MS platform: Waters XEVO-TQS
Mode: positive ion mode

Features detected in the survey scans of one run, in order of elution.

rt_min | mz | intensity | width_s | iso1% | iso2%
9.06 | 655.570 | 3.5e7 | 12 | - | -
9.06 | 732.393 | 3.5e7 | 12 | - | -
9.06 | 849.610 | 3.5e7 | 18 | - | -
9.06 | 732.073 | 3.2e7 | 8 | - | -
9.06 | 573.815 | 3.2e7 | 14 | - | -
9.09 | 68.487 | 9.8e7 | 45 | - | -
9.09 | 654.930 | 8.5e7 | 102 | - | -
9.09 | 655.122 | 8.2e7 | 104 | - | -
9.09 | 654.545 | 6.7e7 | 24 | - | -
9.09 | 499.486 | 5.2e7 | 22 | - | -
9.09 | 655.314 | 5.1e7 | 94 | - | -
9.09 | 654.481 | 4.9e7 | 20 | - | -
9.09 | 700.640 | 4.5e7 | 24 | - | -
9.09 | 657.490 | 4.4e7 | 18 | - | -
9.09 | 820.610 | 4.2e7 | 20 | - | -
9.09 | 499.358 | 4.2e7 | 27 | - | -
9.09 | 761.137 | 4.0e7 | 24 | - | -
9.09 | 573.239 | 4.0e7 | 12 | - | -
9.09 | 717.156 | 4.0e7 | 18 | - | -
9.09 | 116.070 | 4.0e7 | 12 | - | -
9.09 | 657.618 | 3.9e7 | 18 | - | -
9.09 | 849.162 | 3.9e7 | 27 | - | -
9.09 | 804.798 | 3.8e7 | 27 | - | -
9.09 | 732.265 | 3.7e7 | 14 | - | -
9.09 | 657.682 | 3.7e7 | 14 | - | -
9.09 | 584.123 | 3.7e7 | 20 | - | -
9.09 | 657.747 | 3.7e7 | 12 | - | -
9.09 | 732.521 | 3.6e7 | 8 | - | -
9.09 | 805.502 | 3.6e7 | 22 | - | -
9.09 | 832.262 | 3.6e7 | 24 | - | -
9.09 | 761.522 | 3.6e7 | 16 | - | -
9.09 | 776.054 | 3.5e7 | 12 | - | -
9.09 | 744.044 | 3.1e7 | 12 | - | -
9.13 | 700.512 | 5.0e7 | 29 | - | -
9.13 | 760.753 | 4.8e7 | 24 | - | -
9.13 | 700.191 | 4.7e7 | 29 | - | -
9.13 | 848.778 | 4.5e7 | 27 | - | -
9.13 | 99.740 | 4.5e7 | 29 | - | -
9.13 | 521.638 | 4.3e7 | 24 | - | -
9.13 | 744.300 | 4.2e7 | 27 | - | -
9.13 | 521.702 | 4.2e7 | 24 | - | -
9.13 | 849.482 | 4.0e7 | 22 | - | -
9.13 | 776.502 | 4.0e7 | 20 | - | -
9.13 | 761.009 | 3.9e7 | 20 | - | -
9.13 | 717.220 | 3.8e7 | 18 | - | -
9.13 | 612.292 | 3.7e7 | 20 | - | -
9.13 | 99.612 | 3.7e7 | 14 | - | -
9.13 | 584.379 | 3.7e7 | 18 | - | -
9.13 | 776.118 | 3.6e7 | 16 | - | -
9.13 | 672.727 | 3.5e7 | 18 | - | -
9.16 | 100.124 | 6.0e7 | 31 | - | -
9.16 | 99.932 | 5.7e7 | 29 | - | -
9.16 | 700.448 | 5.5e7 | 29 | - | -
9.16 | 99.996 | 5.5e7 | 31 | - | -
9.16 | 99.804 | 5.4e7 | 29 | - | -
9.16 | 700.319 | 5.3e7 | 29 | - | -
9.16 | 521.318 | 5.2e7 | 82 | - | -
9.16 | 100.252 | 5.1e7 | 33 | - | -
9.16 | 99.868 | 5.0e7 | 31 | - | -
9.16 | 543.405 | 5.0e7 | 27 | - | -
9.16 | 820.482 | 4.9e7 | 24 | - | -
9.16 | 543.597 | 4.8e7 | 88 | - | -
9.16 | 744.236 | 4.7e7 | 27 | - | -
9.16 | 521.189 | 4.4e7 | 22 | - | -
9.16 | 499.422 | 4.4e7 | 86 | - | -
9.16 | 253.748 | 4.4e7 | 29 | - | -
9.16 | 849.290 | 4.3e7 | 27 | - | -
9.16 | 805.118 | 4.3e7 | 27 | - | -
9.16 | 700.576 | 4.3e7 | 29 | - | -
9.16 | 521.125 | 4.3e7 | 20 | - | -
9.16 | 805.246 | 4.2e7 | 27 | - | -
9.16 | 832.390 | 3.9e7 | 29 | - | -
9.16 | 849.354 | 3.9e7 | 24 | - | -
9.16 | 759.921 | 3.8e7 | 18 | - | -
9.16 | 543.661 | 3.8e7 | 24 | - | -
9.16 | 805.566 | 3.7e7 | 20 | - | -
9.16 | 717.349 | 3.6e7 | 12 | - | -
9.16 | 535.338 | 3.6e7 | 14 | - | -
9.16 | 744.621 | 3.6e7 | 27 | - | -
9.16 | 543.725 | 3.6e7 | 20 | - | -
9.16 | 521.830 | 3.6e7 | 18 | - | -
9.16 | 820.674 | 3.6e7 | 18 | - | -
9.16 | 832.198 | 3.5e7 | 18 | - | -
9.16 | 572.983 | 3.4e7 | 12 | - | -
9.16 | 848.970 | 3.4e7 | 16 | - | -
9.16 | 491.291 | 3.4e7 | 14 | - | -
9.16 | 804.926 | 3.3e7 | 10 | - | -
9.19 | 363.432 | 4.5e7 | 22 | - | -
9.19 | 254.004 | 4.2e7 | 29 | - | -
9.19 | 521.958 | 3.6e7 | 14 | - | -
9.19 | 499.101 | 3.6e7 | 12 | - | -
9.19 | 251.443 | 3.4e7 | 14 | - | -
9.23 | 146.297 | 8.8e7 | 14 | - | -
9.23 | 148.026 | 8.4e7 | 14 | - | -
9.23 | 147.898 | 7.9e7 | 14 | - | -
9.23 | 147.962 | 7.8e7 | 14 | - | -
9.23 | 147.706 | 7.8e7 | 12 | - | -
9.23 | 147.834 | 7.7e7 | 14 | - | -
9.23 | 147.770 | 7.7e7 | 12 | - | -
9.23 | 147.642 | 7.6e7 | 14 | - | -
9.23 | 148.154 | 7.3e7 | 14 | - | -
9.23 | 148.090 | 7.3e7 | 18 | - | -
9.23 | 147.514 | 7.1e7 | 14 | - | -
9.23 | 147.578 | 6.7e7 | 14 | - | -
9.23 | 612.228 | 3.9e7 | 22 | - | -
9.23 | 612.164 | 3.5e7 | 16 | - | -
9.26 | 172.296 | 1.0e8 | 8 | - | -
9.26 | 171.464 | 9.7e7 | 8 | - | -
9.26 | 173.897 | 7.9e7 | 8 | - | -
9.26 | 174.025 | 7.8e7 | 8 | - | -
9.26 | 173.961 | 7.7e7 | 8 | - | -
9.26 | 173.833 | 7.2e7 | 8 | - | -
9.26 | 174.089 | 7.2e7 | 8 | - | -
9.26 | 174.153 | 7.2e7 | 8 | - | -
9.26 | 173.769 | 7.0e7 | 8 | - | -
9.26 | 173.641 | 6.8e7 | 8 | - | -
9.26 | 173.705 | 6.8e7 | 8 | - | -
9.26 | 174.217 | 6.6e7 | 8 | - | -
9.26 | 172.360 | 5.7e7 | 8 | - | -
9.26 | 699.999 | 5.5e7 | 24 | - | -
9.26 | 174.281 | 5.3e7 | 8 | - | -
9.26 | 173.577 | 5.3e7 | 8 | - | -
9.26 | 700.127 | 5.2e7 | 29 | - | -
9.26 | 700.063 | 4.8e7 | 31 | - | -
9.26 | 424.001 | 4.1e7 | 8 | - | -
9.26 | 327.064 | 4.1e7 | 8 | - | -
9.26 | 423.681 | 3.9e7 | 8 | - | -
9.26 | 422.016 | 3.8e7 | 8 | - | -
9.26 | 421.824 | 3.8e7 | 8 | - | -
9.26 | 421.888 | 3.8e7 | 8 | - | -
9.26 | 327.192 | 3.7e7 | 8 | - | -
9.26 | 423.809 | 3.7e7 | 8 | - | -
9.26 | 421.760 | 3.6e7 | 8 | - | -
9.26 | 700.768 | 3.6e7 | 14 | - | -
9.26 | 421.696 | 3.4e7 | 8 | - | -
9.26 | 421.952 | 3.3e7 | 8 | - | -
9.26 | 423.553 | 3.3e7 | 8 | - | -
9.26 | 424.065 | 3.1e7 | 8 | - | -
9.26 | 423.617 | 3.1e7 | 8 | - | -
9.26 | 423.489 | 3.0e7 | 8 | - | -
9.26 | 421.504 | 3.0e7 | 8 | - | -
9.30 | 699.935 | 5.8e7 | 16 | - | -
9.30 | 697.439 | 5.5e7 | 6 | - | -
9.33 | 267.771 | 4.5e7 | 8 | - | -
9.33 | 267.707 | 4.4e7 | 8 | - | -
9.33 | 267.899 | 4.2e7 | 8 | - | -
9.33 | 267.835 | 4.2e7 | 8 | - | -
9.33 | 267.963 | 4.1e7 | 10 | - | -
9.33 | 265.850 | 4.1e7 | 10 | - | -
9.33 | 265.978 | 4.0e7 | 10 | - | -
9.33 | 265.594 | 4.0e7 | 8 | - | -
9.33 | 265.914 | 4.0e7 | 8 | - | -
9.33 | 267.643 | 4.0e7 | 8 | - | -
9.33 | 265.530 | 3.9e7 | 8 | - | -
9.33 | 267.579 | 3.9e7 | 8 | - | -
9.33 | 267.451 | 3.7e7 | 8 | - | -
9.33 | 265.658 | 3.7e7 | 8 | - | -
9.33 | 265.466 | 3.7e7 | 8 | - | -
9.33 | 268.028 | 3.6e7 | 10 | - | -
9.33 | 265.722 | 3.6e7 | 8 | - | -
9.33 | 265.786 | 3.6e7 | 10 | - | -
9.33 | 266.042 | 3.5e7 | 10 | - | -
9.33 | 267.515 | 3.4e7 | 10 | - | -
9.33 | 268.091 | 3.4e7 | 8 | - | -
9.33 | 266.107 | 3.3e7 | 10 | - | -
9.33 | 268.156 | 3.2e7 | 8 | - | -
9.33 | 266.171 | 3.1e7 | 8 | - | -
9.36 | 166.853 | 1.1e8 | 8 | - | -
9.36 | 126.253 | 1.0e8 | 8 | - | -
9.36 | 167.045 | 1.0e8 | 8 | - | -
9.36 | 125.548 | 1.0e8 | 8 | - | -
9.36 | 166.789 | 1.0e8 | 8 | - | -
9.36 | 166.917 | 1.0e8 | 8 | - | -
9.36 | 166.981 | 1.0e8 | 8 | - | -
9.36 | 167.173 | 9.9e7 | 8 | - | -
9.36 | 166.661 | 9.9e7 | 8 | - | -
9.36 | 166.597 | 9.1e7 | 8 | - | -
9.36 | 167.237 | 8.9e7 | 8 | - | -
9.36 | 125.484 | 8.4e7 | 8 | - | -
9.36 | 139.189 | 4.1e7 | 6 | - | -
9.36 | 271.933 | 2.5e7 | 6 | - | -
9.36 | 139.381 | 1.6e7 | 6 | - | -
9.40 | 141.814 | 4.1e7 | 10 | - | -
9.40 | 182.990 | 4.0e7 | 8 | - | -
9.40 | 142.135 | 3.3e7 | 8 | - | -
9.40 | 113.765 | 1.2e7 | 6 | - | -
9.47 | 222.116 | 4.9e6 | 20 | - | -
9.50 | 233.770 | 3.2e7 | 6 | - | -
9.50 | 235.883 | 3.0e7 | 10 | - | -
9.50 | 235.947 | 2.9e7 | 8 | - | -
9.50 | 236.139 | 2.8e7 | 8 | - | -
9.50 | 233.898 | 2.7e7 | 10 | - | -
9.50 | 235.691 | 2.7e7 | 8 | - | -
9.50 | 235.627 | 2.7e7 | 8 | - | -
9.50 | 236.075 | 2.5e7 | 8 | - | -
9.50 | 234.218 | 1.8e7 | 10 | - | -
9.50 | 236.331 | 9.4e6 | 6 | - | -
9.50 | 237.868 | 6.7e6 | 6 | - | -
9.50 | 178.252 | 6.1e6 | 14 | - | -
9.50 | 234.923 | 3.4e6 | 12 | - | -
9.50 | 177.611 | 3.4e6 | 8 | - | -
9.50 | 234.474 | 3.3e6 | 8 | - | -
9.50 | 234.987 | 3.2e6 | 8 | - | -
9.50 | 178.380 | 2.9e6 | 12 | - | -
9.53 | 221.668 | 3.4e6 | 14 | - | -
9.53 | 227.239 | 2.5e6 | 10 | - | -
9.53 | 178.444 | 2.4e6 | 8 | - | -
9.53 | 182.286 | 2.2e6 | 16 | - | -
9.53 | 224.485 | 2.0e6 | 12 | - | -
9.60 | 69.320 | 2.2e6 | 12 | - | -
9.60 | 157.952 | 2.1e6 | 18 | - | -
9.60 | 194.453 | 1.7e6 | 14 | - | -
9.67 | 128.238 | 9.5e6 | 10 | - | -
9.67 | 128.366 | 8.1e6 | 10 | - | -
9.67 | 128.110 | 7.3e6 | 12 | - | -
9.67 | 127.918 | 7.2e6 | 24 | - | -
9.67 | 127.982 | 6.7e6 | 16 | - | -
9.67 | 127.854 | 6.4e6 | 12 | - | -
9.67 | 127.790 | 6.3e6 | 16 | - | -
9.67 | 127.726 | 5.7e6 | 16 | - | -
9.67 | 112.036 | 4.2e6 | 12 | - | -
9.67 | 111.908 | 3.8e6 | 18 | - | -
9.67 | 153.982 | 2.4e6 | 8 | - | -
9.67 | 155.775 | 2.4e6 | 14 | - | -
9.67 | 128.494 | 2.4e6 | 8 | - | -
9.67 | 139.189 | 2.1e6 | 8 | - | -
9.67 | 156.223 | 1.9e6 | 16 | - | -
9.70 | 127.598 | 4.8e6 | 16 | - | -
9.70 | 111.716 | 4.2e6 | 14 | - | -
9.70 | 101.085 | 3.7e6 | 29 | - | -
9.70 | 140.213 | 3.3e6 | 16 | - | -
9.70 | 140.021 | 3.1e6 | 16 | - | -
9.70 | 181.710 | 2.8e6 | 20 | - | -
9.70 | 140.149 | 2.8e6 | 16 | - | -
9.70 | 111.588 | 2.6e6 | 14 | - | -
9.70 | 69.832 | 2.4e6 | 14 | - | -
9.70 | 150.395 | 2.1e6 | 14 | - | -
9.70 | 154.814 | 2.0e6 | 10 | - | -
9.70 | 121.898 | 1.8e6 | 18 | - | -
9.74 | 111.075 | 1.2e7 | 12 | - | -
9.74 | 87.188 | 9.8e6 | 10 | - | -
9.74 | 86.804 | 8.8e6 | 16 | - | -
9.74 | 86.868 | 8.2e6 | 16 | - | -
9.74 | 111.460 | 4.5e6 | 16 | - | -
9.74 | 69.576 | 2.9e6 | 12 | - | -
9.74 | 111.524 | 2.8e6 | 16 | - | -
9.74 | 83.153 | 2.2e6 | 12 | - | -
9.74 | 82.641 | 2.1e6 | 12 | - | -
9.81 | 111.331 | 1.1e7 | 12 | - | -
9.81 | 111.396 | 9.4e6 | 10 | - | -
9.81 | 127.021 | 2.4e6 | 14 | - | -
9.87 | 131.120 | 2.2e7 | 10 | - | -
9.87 | 131.248 | 1.9e7 | 12 | - | -
9.87 | 131.376 | 1.2e7 | 22 | - | -
9.87 | 86.612 | 6.4e6 | 20 | - | -
9.91 | 131.056 | 2.5e7 | 10 | - | -
9.91 | 130.928 | 2.4e7 | 18 | - | -
9.91 | 130.736 | 2.3e7 | 10 | - | -
9.91 | 130.992 | 2.1e7 | 10 | - | -
9.91 | 130.800 | 2.1e7 | 10 | - | -
9.91 | 130.864 | 2.1e7 | 18 | - | -
9.91 | 131.312 | 1.9e7 | 12 | - | -
9.91 | 130.543 | 1.2e7 | 10 | - | -
